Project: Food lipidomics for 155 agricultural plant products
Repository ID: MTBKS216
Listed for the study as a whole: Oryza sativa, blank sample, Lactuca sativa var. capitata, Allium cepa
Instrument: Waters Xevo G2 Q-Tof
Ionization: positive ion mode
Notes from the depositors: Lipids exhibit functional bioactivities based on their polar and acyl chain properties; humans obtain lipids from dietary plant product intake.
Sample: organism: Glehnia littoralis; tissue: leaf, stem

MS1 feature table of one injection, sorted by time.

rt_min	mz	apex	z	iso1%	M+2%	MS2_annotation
8.07	658.610	2.3e4	1	48	-	C43H80NO3+
8.07	820.734	5.0e3	1	69	-
8.07	641.580	4.2e3	-	-	-
8.07	688.599	3.7e3	1	57	-
8.10	884.766	2.1e4	-	-	-	TG 53:5, C56H98O6 [M+NH4]+
8.10	922.783	1.4e4	1	61	-	TG 56:7, C59H100O6 [M+NH4]+
8.13	409.382	1.3e4	1	29	-
8.13	702.617	1.2e4	1	49	-
8.16	910.782	2.4e4	1	65	-	C58H104NO6+
8.16	958.853	4.5e3	1	59	20
8.16	902.837	2.3e3	-	-	-
8.19	846.751	2.6e4	1	56	16	TG 50:3, C53H96O6 [M+NH4]+
8.22	872.766	6.1e5	1	58	19
8.22	913.793	3.2e4	1	91	-	C57H105N2O6+
8.22	877.721	6.5e3	1	55	-
8.22	988.849	5.7e3	1	60	-
8.22	1002.865	3.1e3	-	-	-
8.28	898.782	2.0e5	1	64	22	TG 54:5, C57H100O6 [M+NH4]+
8.28	834.749	1.5e4	1	56	17
8.28	939.807	1.1e4	1	91	-
8.28	968.828	2.3e3	1	62	-
8.32	942.856	1.6e4	1	79	29
8.32	679.614	1.2e4	1	57	15
8.32	903.729	3.9e3	-	-	-
8.32	902.811	3.8e3	-	-	-
8.32	722.679	3.4e3	1	52	-
8.35	860.764	1.1e4	-	-	-	C54H102NO6+
8.35	992.839	9.4e3	1	67	-
8.35	716.629	5.8e3	1	55	28
8.35	983.881	4.7e3	1	40	-
8.35	861.756	4.2e3	1	60	-
8.38	924.796	2.7e4	1	65	20	C59H106NO6+
8.38	423.394	3.6e3	-	-	-
8.41	690.613	2.5e4	1	49	13	C47H76O2 [M+NH4]+
8.41	994.850	2.3e4	1	73	27
8.41	812.723	1.5e4	1	71	-
8.41	397.381	1.0e4	1	33	-
8.41	814.736	9.1e3	1	48	13
8.41	749.616	4.8e3	1	57	-
8.41	1206.993	2.4e3	1	70	29
8.45	886.778	2.6e4	1	58	23	C56H100O6 [M+NH4]+
8.45	912.796	2.6e4	1	67	21	TG 55:5, C58H102O6 [M+NH4]+
8.45	954.830	2.6e3	-	-	-
8.45	1036.886	2.4e3	-	-	-
8.50	848.763	1.3e5	1	59	19	TG 50:2, C53H98O6 [M+NH4]+
8.50	890.800	1.1e4	1	47	9
8.50	889.789	9.3e3	-	-	-
8.50	853.719	3.7e3	1	56	-
8.50	948.775	3.2e3	1	76	-
8.50	964.846	2.3e3	1	55	-
8.54	762.707	9.6e3	1	52	14
8.55	916.818	7.7e3	1	44	-
8.55	915.806	6.4e3	-	-	-
8.55	990.880	3.1e3	1	55	-
8.55	944.832	2.2e3	1	65	-
8.57	874.780	8.5e4	1	72	24	TG 52:3, C55H100O6 [M+NH4]+
8.57	686.643	6.1e3	-	-	-
8.57	879.742	2.7e3	-	-	-
8.59	834.708	9.0e3	1	67	14
8.61	1000.844	3.8e3	1	67	38
8.61	837.763	2.4e3	-	-	-
8.63	994.853	9.9e3	1	78	34
8.65	1014.822	3.6e4	1	75	33
8.65	1055.831	3.4e3	-	-	-
8.65	692.626	3.2e3	1	56	16
8.66	900.796	8.9e4	1	64	22	C57H106NO6+
8.66	942.834	8.1e3	1	49	-
8.66	941.822	6.5e3	-	-	-
8.66	1056.859	4.2e3	-	-	-
8.68	905.752	3.2e3	1	64	-
8.68	1055.851	3.0e3	-	-	-
8.69	928.824	4.4e3	1	46	30
8.71	862.780	9.1e3	1	63	21
8.71	704.630	8.2e3	1	48	20
8.71	409.381	7.5e3	1	36	-
8.73	1020.937	2.6e3	1	70	-
8.75	888.796	7.4e3	1	58	23
8.77	950.826	6.6e3	1	75	33
8.78	824.765	8.3e3	1	46	-
8.78	970.892	2.7e3	1	74	-
8.79	964.806	4.8e4	1	72	26
8.79	1005.831	7.6e3	1	86	-
8.79	747.605	4.5e3	1	57	-
8.81	1235.024	6.8e3	1	80	42
8.83	850.781	1.7e4	1	51	-
8.83	926.812	1.5e4	1	64	-	C59H108NO6+
8.85	1022.886	2.9e3	1	81	-
8.85	788.720	2.7e3	-	-	-
8.87	690.617	2.3e3	1	58	-
8.90	718.646	6.3e3	1	59	-
8.90	914.812	4.7e3	-	-	-
8.90	546.509	2.8e3	-	-	-
8.92	675.603	8.7e3	1	52	-
8.92	1010.927	4.5e3	1	74	29
8.94	692.631	4.2e4	1	56	15	C47H82NO2+
8.94	876.797	3.7e4	1	65	16	TG 52:2, C55H102O6 [M+NH4]+
8.94	395.366	1.2e4	1	32	-
8.94	397.381	9.6e3	-	-	-
8.94	1368.232	3.7e3	1	62	-
8.94	917.819	3.2e3	1	89	-
8.98	902.813	1.6e4	1	68	24	TG 54:3, C57H104O6 [M+NH4]+
8.98	1382.246	4.0e3	1	41	-
9.01	409.381	8.0e4	1	33	6
9.01	706.647	6.1e4	1	55	16	C48H84NO2+
9.01	790.740	6.0e4	1	68	19
9.01	1395.262	8.7e3	1	81	-
9.01	545.505	7.2e3	-	-	-
9.01	203.178	4.8e3	-	-	-
9.01	191.179	4.7e3	-	-	-
9.01	748.682	3.3e3	1	25	-
9.01	562.533	3.0e3	1	41	-
9.01	217.195	2.8e3	-	-	-
9.01	205.195	2.4e3	-	-	-
9.01	881.614	2.2e3	1	35	-
9.05	978.828	3.3e3	1	88	-
9.08	880.787	7.4e4	1	67	24
9.08	940.831	7.4e3	1	63	23
9.08	922.824	6.0e3	-	-	-
9.08	921.816	5.4e3	-	-	-
9.13	928.831	2.7e4	1	65	-	TG 56:4, C59H106O6 [M+NH4]+
9.15	680.630	8.4e3	-	-	-
9.15	383.365	5.3e3	1	29	-
9.19	692.631	2.2e4	1	53	-
9.19	978.863	2.1e4	1	57	20
9.19	395.366	1.2e4	-	-	-
9.19	689.620	4.2e3	1	53	-
9.19	1382.258	2.8e3	1	100	80
9.22	830.772	5.3e4	1	66	18
9.22	1100.989	2.3e3	1	66	-
9.22	871.798	2.3e3	-	-	-
9.25	992.841	2.0e5	1	75	29
9.25	423.396	3.2e4	1	34	5	C31H51+
9.25	720.663	2.7e4	1	56	16	C49H86NO2+
9.25	1033.870	1.8e4	1	101	45
9.25	747.605	1.5e4	1	56	22
9.25	677.619	1.2e4	1	47	10
9.25	1397.287	5.5e3	1	110	-
9.25	997.802	4.6e3	1	70	-
9.25	1081.703	2.2e3	1	73	-
9.30	954.846	1.2e4	1	66	-
9.30	882.794	6.8e3	-	-	-
9.33	694.647	9.0e4	1	55	14	C47H84NO2+
9.33	397.381	6.5e4	1	30	5
9.33	1371.263	1.6e4	1	92	57
9.33	677.623	6.6e3	-	-	-
9.33	878.816	3.4e3	-	-	-
9.39	942.848	1.2e4	-	-	-	C60H112NO6+
9.44	904.831	1.3e4	1	65	15	C57H110NO6+
9.47	830.772	1.4e4	1	65	25
9.49	844.788	5.0e3	1	61	28
9.50	930.847	4.3e3	1	62	24
9.50	768.756	3.1e3	1	53	-
9.53	818.773	1.1e4	1	65	19
9.53	908.821	7.1e3	1	70	28
9.54	409.380	3.8e3	1	30	19
9.55	968.864	1.0e4	1	75	26
9.61	998.906	3.3e3	1	57	15
9.63	956.864	2.4e4	1	69	26	TG 58:4, C61H110O6 [M+NH4]+
9.64	870.804	2.9e3	1	65	-
9.64	1006.903	2.8e3	1	55	28
9.66	1006.886	2.4e3	1	63	31
9.68	948.854	3.1e4	1	69	27
9.68	918.850	4.2e3	1	57	-
9.68	990.892	2.3e3	-	-	-
9.73	858.804	2.3e5	1	65	22
9.73	1020.874	3.1e4	1	71	28
9.73	900.843	1.3e4	1	45	10
9.73	630.596	7.4e3	1	43	-
9.73	613.570	7.4e3	1	40	-
9.73	947.677	7.0e3	1	71	98
9.73	863.762	4.1e3	1	69	-
9.73	886.841	3.7e3	1	59	16
9.73	1061.897	3.3e3	-	-	-
9.73	944.862	2.2e3	1	58	-
9.75	861.811	9.9e3	1	22	-
9.75	1062.916	2.4e3	-	-	-
9.75	614.572	2.4e3	-	-	-
9.81	983.882	6.3e3	1	26	-
9.83	898.836	2.9e4	1	73	-
9.85	940.875	2.9e3	-	-	-
9.87	970.879	1.7e4	1	81	31	TG 59:4, C62H112O6 [M+NH4]+
9.87	939.866	2.4e3	-	-	-
9.88	910.835	7.6e3	1	57	19
9.88	397.382	2.3e3	1	32	-
9.93	932.861	1.0e4	1	65	23	C59H114NO6+
9.95	947.674	4.7e3	1	66	-
9.96	858.805	7.6e4	1	66	24
9.96	949.677	6.0e3	1	41	21
9.96	861.813	4.8e3	-	-	-
9.96	958.880	2.8e3	1	73	29
9.98	1241.023	3.1e3	1	87	-
9.98	872.817	3.0e3	-	-	-
9.99	613.564	2.2e3	-	-	-
10.04	796.789	1.1e4	1	65	16
10.04	996.892	2.7e3	-	-	-
10.11	984.895	1.7e4	1	67	26	TG 60:4, C63H114O6 [M+NH4]+
10.11	886.847	2.3e3	-	-	-
10.12	1026.929	2.5e3	1	61	27
10.13	1191.007	4.9e3	1	74	-
10.14	976.901	6.4e3	-	-	-
